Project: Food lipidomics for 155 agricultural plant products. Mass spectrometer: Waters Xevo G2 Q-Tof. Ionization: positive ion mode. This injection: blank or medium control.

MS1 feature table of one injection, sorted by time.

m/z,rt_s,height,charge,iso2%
167.042,256,2.9e2,-,-
167.037,256,5.4e2,-,-
137.105,256,2.9e2,-,-
142.121,256,5.9e2,-,-
338.330,256,3.6e2,-,-
237.112,257,2.1e2,-,-
171.157,257,3.5e2,-,-
419.317,257,2.7e2,-,-
209.083,257,2.4e2,-,-
716.518,257,2.2e2,-,-
279.160,257,4.2e2,-,-
128.106,257,3.1e2,-,-
301.221,257,4.9e2,-,-
279.155,257,3.4e2,-,-
251.176,258,3.6e2,-,-
139.125,258,2.8e2,-,-
392.290,258,5.1e2,-,-
129.104,258,3.1e2,-,-
205.078,258,2.3e2,-,-
413.273,259,3.4e2,-,-
206.156,259,2.1e2,-,-
301.216,259,2.6e2,-,-
199.166,259,2.0e2,-,-
183.152,259,2.7e2,-,-
151.121,259,2.4e2,-,-
207.160,260,4.7e2,-,-
197.002,260,3.2e2,-,-
279.089,260,2.0e2,-,-
130.051,260,2.2e2,-,-
139.121,261,3.1e2,-,-
199.170,261,3.0e2,-,-
251.189,261,2.1e2,-,-
167.029,261,3.7e2,-,-
191.069,261,3.4e2,-,-
219.177,261,2.8e2,-,-
235.167,262,2.1e2,-,-
338.348,262,2.6e2,-,-
128.109,262,3.6e2,-,-
156.114,263,2.6e2,-,-
169.130,263,5.3e2,-,-
158.152,263,2.5e2,-,-
207.157,263,4.0e2,-,-
167.032,264,4.0e2,-,-
171.129,264,3.3e2,-,-
158.158,264,2.4e2,-,-
185.119,264,2.0e2,-,-
338.342,264,3.3e2,-,-
428.390,264,2.5e2,-,-
539.171,264,3.1e2,-,-
413.267,264,2.5e2,-,-
237.171,264,2.0e2,-,-
279.159,264,5.6e2,-,-
195.125,264,3.2e2,-,-
128.106,265,2.8e2,-,-
114.087,265,2.0e2,-,-
142.125,265,2.8e2,-,-
155.115,265,2.6e2,-,-
450.337,266,3.6e2,-,-
251.181,266,3.0e2,-,-
301.214,266,5.8e2,-,-
198.998,266,2.1e2,-,-
151.124,266,4.4e2,-,-
183.147,266,5.0e2,-,-
538.150,266,4.7e2,-,-
427.378,267,5.8e2,-,-
197.034,267,2.4e2,-,-
539.160,267,2.2e2,-,-
129.097,267,2.5e2,-,-
188.965,268,3.5e2,-,-
537.170,268,3.8e2,-,-
171.135,268,3.5e2,-,-
265.146,268,2.2e2,-,-
279.165,268,2.2e2,-,-
137.103,268,2.1e2,-,-
155.120,268,2.9e2,-,-
907.528,268,2.2e2,-,-
129.107,269,3.7e2,-,-
125.102,269,3.2e2,-,-
279.151,269,4.5e2,-,-
283.265,269,2.3e2,-,-
209.082,269,2.8e2,-,-
151.119,269,2.3e2,-,-
219.170,270,2.4e2,-,-
183.150,270,3.8e2,-,-
129.097,270,2.6e2,-,-
279.097,270,2.5e2,-,-
193.142,270,2.1e2,-,-
285.217,270,3.3e2,-,-
419.315,270,2.7e2,-,-
301.218,271,4.1e2,-,-
167.035,271,3.6e2,-,-
199.168,271,3.1e2,-,-
251.187,271,4.9e2,-,-
151.123,271,3.3e2,-,-
413.265,271,2.2e2,-,-
690.519,271,2.0e2,-,-
279.159,272,3.2e2,-,-
207.157,272,3.9e2,-,-
427.377,273,5.7e2,-,-
338.333,273,2.5e2,-,-
265.139,273,2.3e2,-,-
217.106,273,2.2e2,-,-
226.180,273,2.0e2,-,-
191.067,273,3.4e2,-,-
237.111,274,3.2e2,-,-
225.154,274,2.8e2,-,-
167.037,274,6.6e2,-,-
279.092,274,4.8e2,-,-
142.124,274,2.9e2,-,-
130.050,274,2.1e2,-,-
199.168,275,3.6e2,-,-
151.125,275,2.9e2,-,-
209.080,275,4.6e2,-,-
151.120,275,3.2e2,-,-
338.344,275,3.4e2,-,-
450.347,275,2.4e2,-,-
139.122,276,5.6e2,-,-
198.160,276,2.1e2,-,-
128.104,277,1.9e2,-,-
183.146,277,5.2e2,-,-
167.032,277,6.2e2,-,-
279.157,277,3.7e2,-,-
436.354,278,3.3e2,-,-
428.380,278,2.1e2,-,-
169.131,278,4.8e2,-,-
279.096,278,4.6e2,-,-
279.164,278,4.9e2,-,-
209.077,278,3.9e2,-,-
129.104,278,3.1e2,-,-
169.138,279,4.7e2,-,-
195.118,279,2.1e2,-,-
251.184,279,3.7e2,-,-
559.512,280,5.0e2,-,-
139.129,280,2.3e2,-,-
153.130,280,2.3e2,-,-
151.124,280,3.0e2,-,-
597.624,281,4.0e2,-,-
219.173,281,2.6e2,-,-
684.660,281,5.6e2,1,-
559.524,281,4.4e2,-,-
167.037,281,3.9e2,-,-
207.159,281,3.6e2,-,-
671.647,282,2.2e2,-,-
301.216,283,4.9e2,-,-
167.029,283,5.2e2,-,-
207.164,284,2.8e2,-,-
690.495,284,2.1e2,-,-
156.116,284,2.0e2,-,-
199.163,284,4.0e2,-,-
183.153,284,2.7e2,-,-
129.103,284,3.1e2,-,-
156.143,284,2.4e2,-,-
436.344,285,2.0e2,-,-
427.384,285,4.5e2,-,-
219.177,285,3.4e2,-,-
338.344,285,2.9e2,-,-
219.169,285,6.4e2,-,-
302.216,285,2.5e2,-,-
199.172,286,4.3e2,-,-
279.159,286,3.4e2,-,-
137.099,286,2.6e2,-,-
251.166,286,2.2e2,-,-
142.120,286,2.0e2,-,-
183.151,286,3.5e2,-,-
338.338,286,2.7e2,-,-
111.090,286,2.3e2,-,-
139.123,286,4.1e2,-,-
128.108,286,4.0e2,-,-
301.221,286,3.5e2,-,-
251.185,287,3.0e2,-,-
413.263,287,2.8e2,-,-
188.200,287,2.7e2,-,-
156.111,287,2.7e2,-,-
167.035,288,5.4e2,-,-
142.125,288,2.1e2,-,-
114.093,288,2.1e2,-,-
302.220,288,3.1e2,-,-
131.106,289,2.7e2,-,-
183.144,289,3.4e2,-,-
209.079,289,2.9e2,-,-
371.316,290,2.8e2,-,-
151.126,290,2.9e2,-,-
156.116,290,2.0e2,-,-
155.117,290,3.7e2,-,-
427.382,290,3.7e2,-,-
151.115,290,2.6e2,-,-
223.103,290,2.1e2,-,-
207.160,291,4.3e2,-,-
392.289,291,6.4e2,-,-
279.158,291,4.1e2,-,-
128.106,291,2.2e2,-,-
207.157,292,4.4e2,-,-
183.146,292,3.1e2,-,-
195.124,292,2.9e2,-,-
167.040,292,2.9e2,-,-
1195.819,292,4.5e2,-,-
301.218,292,3.1e2,-,-
450.349,293,3.9e2,-,-
234.058,293,3.2e2,-,-
1194.822,293,5.6e2,-,-
184.146,293,3.4e2,-,-
413.263,293,2.9e2,-,-
427.392,293,2.7e2,-,-
199.002,293,2.1e2,-,-
614.172,294,3.6e2,-,-
392.283,294,4.3e2,-,-
279.098,294,2.2e2,-,-
128.106,294,4.9e2,-,-
1194.811,294,2.7e2,-,-
413.272,294,2.0e2,-,-
128.110,295,2.6e2,-,-
207.150,295,2.5e2,-,-
301.214,295,5.5e2,-,-
217.112,295,3.6e2,-,-
125.105,295,2.4e2,-,-
183.144,295,4.3e2,-,-
371.098,295,2.0e2,-,-
427.380,296,5.2e2,-,-
419.317,296,2.6e2,-,-
219.173,296,3.9e2,-,-
155.106,296,2.7e2,-,-
301.224,296,3.6e2,-,-
419.308,296,3.1e2,-,-
139.052,297,2.1e2,-,-
251.177,297,5.4e2,-,-
279.157,297,3.4e2,-,-
207.161,297,4.0e2,-,-
688.499,297,2.2e2,-,-
167.034,297,5.6e2,-,-
191.073,297,3.8e2,-,-
137.106,297,2.7e2,-,-
142.123,297,2.2e2,-,-
151.127,298,3.6e2,-,-
338.345,298,3.9e2,-,-
427.375,298,4.9e2,-,-
139.122,298,3.0e2,-,-
690.511,299,2.8e2,-,-
206.155,299,2.0e2,-,-
130.050,299,1.9e2,-,-
251.128,299,2.5e2,-,-
111.092,299,2.0e2,-,-
538.514,299,3.2e2,-,-
129.099,299,3.9e2,-,-
419.308,299,2.0e2,-,-
610.170,300,4.2e2,-,-
199.167,300,3.8e2,-,-
157.132,300,3.0e2,-,-
128.111,300,2.8e2,-,-
191.069,300,2.6e2,-,-
279.164,300,4.7e2,-,-
125.107,300,4.4e2,-,-
183.140,300,3.1e2,-,-
219.176,300,2.9e2,-,-
139.050,300,2.4e2,-,-
427.378,301,4.6e2,-,-
114.092,301,2.3e2,-,-
213.182,301,4.7e2,-,-
152.075,301,2.8e2,-,-
207.166,301,3.4e2,-,-
690.493,301,3.0e2,-,-
183.148,303,6.0e2,-,-
279.155,303,4.1e2,-,-
760.517,303,3.9e2,-,-
811.589,304,6.3e2,-,-
149.933,304,6.1e2,-,-
752.512,304,4.5e2,-,-
759.534,304,3.4e2,-,-
740.515,304,2.8e2,-,-
185.121,304,2.5e2,-,-
183.142,304,2.4e2,-,-
251.177,304,2.2e2,-,-
209.080,305,2.9e2,-,-
773.530,305,2.8e2,-,-
151.120,305,2.7e2,-,-
810.595,305,5.7e2,-,-
774.528,305,3.3e2,-,-
128.106,306,2.3e2,-,-
237.182,307,5.2e2,-,-
156.139,307,2.4e2,-,-
280.231,307,2.6e2,-,-
139.122,307,2.5e2,-,-
712.703,308,4.9e2,-,-
167.032,308,3.7e2,-,-
151.116,308,2.5e2,-,-
279.097,308,2.2e2,-,-
712.687,309,5.4e2,-,-
587.544,309,4.8e2,-,-
237.114,309,2.2e2,-,-
611.620,309,5.6e2,-,-
596.619,309,3.6e2,-,-
279.158,310,6.1e2,-,-
195.130,310,2.9e2,-,-
181.161,310,2.0e2,-,-
652.624,310,5.3e2,-,-
413.273,311,2.6e2,-,-
151.126,312,3.2e2,-,-
199.170,312,4.3e2,-,-
129.105,312,2.6e2,-,-
199.136,312,2.0e2,-,-
338.337,312,4.8e2,-,-
716.530,312,3.0e2,-,-
155.120,312,2.4e2,-,-
217.109,312,2.0e2,-,-
207.162,313,5.1e2,-,-
171.148,313,6.7e2,-,-
427.390,313,3.0e2,-,-
149.936,313,4.3e2,-,-
251.128,313,3.9e2,-,-
142.122,313,2.3e2,-,-
156.138,314,3.2e2,-,-
371.309,314,2.4e2,-,-
111.091,314,2.4e2,-,-
209.087,314,2.1e2,-,-
301.211,314,5.2e2,-,-
139.125,314,3.4e2,-,-
436.343,314,2.2e2,-,-
219.180,314,3.6e2,-,-
125.104,315,5.5e2,-,-
183.146,315,3.7e2,-,-
171.148,315,6.7e2,-,-
663.459,315,2.4e2,-,-
199.160,315,2.0e2,-,-
450.360,315,3.0e2,-,-
155.116,315,2.5e2,-,-
198.159,315,2.3e2,-,-
146.117,316,4.2e2,-,-
207.154,316,4.7e2,-,-
237.163,316,2.3e2,-,-
191.068,316,2.0e2,-,-
199.173,316,2.6e2,-,-
893.549,316,2.3e2,-,-
167.033,317,6.2e2,-,-
315.253,317,3.5e2,-,-
207.167,317,2.4e2,-,-
301.208,317,3.4e2,-,-
209.155,318,4.2e2,-,-
338.338,318,6.5e2,-,-
209.083,318,5.3e2,-,-
413.261,318,4.0e2,-,-
129.107,318,2.3e2,-,-
251.176,319,4.5e2,-,-
237.173,319,3.7e2,-,-
151.125,319,3.1e2,-,-
279.099,319,4.6e2,-,-
586.539,319,2.2e2,-,-
111.089,319,2.1e2,-,-
392.290,320,5.1e2,-,-
183.102,320,3.5e2,-,-
142.120,320,3.3e2,-,-
155.119,320,3.0e2,-,-
207.161,320,4.7e2,-,-
251.191,320,3.0e2,-,-
207.155,320,3.0e2,-,-
151.120,320,2.1e2,-,-
392.283,321,5.9e2,-,-
183.152,321,2.8e2,-,-
191.068,321,2.1e2,-,-
714.511,321,3.1e2,-,-
129.103,321,2.6e2,-,-
450.359,321,5.6e2,-,-
301.215,321,3.8e2,-,-
219.177,321,6.7e2,-,-
198.154,321,2.2e2,-,-
419.313,321,2.1e2,-,-
413.261,321,2.0e2,-,-
149.026,322,5.0e2,-,-
551.496,322,4.2e2,-,-
139.123,322,3.3e2,-,-
687.193,323,5.6e2,-,-
171.134,323,2.7e2,-,-
219.171,323,2.5e2,-,-
185.115,323,2.0e2,-,-
687.205,323,3.5e2,1,-
413.269,323,2.9e2,-,-
338.338,324,6.4e2,-,-
279.157,324,4.4e2,-,-
686.219,324,6.0e2,-,-
155.115,324,3.3e2,-,-
279.094,324,4.0e2,-,-
156.113,324,2.6e2,-,-
219.176,324,4.0e2,-,-
199.134,324,2.0e2,-,-
450.369,325,4.2e2,-,-
427.381,325,6.5e2,1,-
251.181,325,2.9e2,-,-
111.093,325,2.5e2,-,-
551.499,325,4.3e2,-,-
129.103,325,3.8e2,-,-
241.203,325,2.7e2,-,-
271.275,325,2.0e2,-,-
155.123,326,2.5e2,-,-
183.148,326,6.7e2,-,-
128.106,326,3.4e2,-,-
427.366,327,5.0e2,-,-
392.290,327,6.5e2,-,-
566.551,327,3.9e2,-,-
392.278,327,3.9e2,-,-
156.140,327,2.3e2,-,-
191.070,327,2.2e2,-,-
279.093,327,2.1e2,-,-
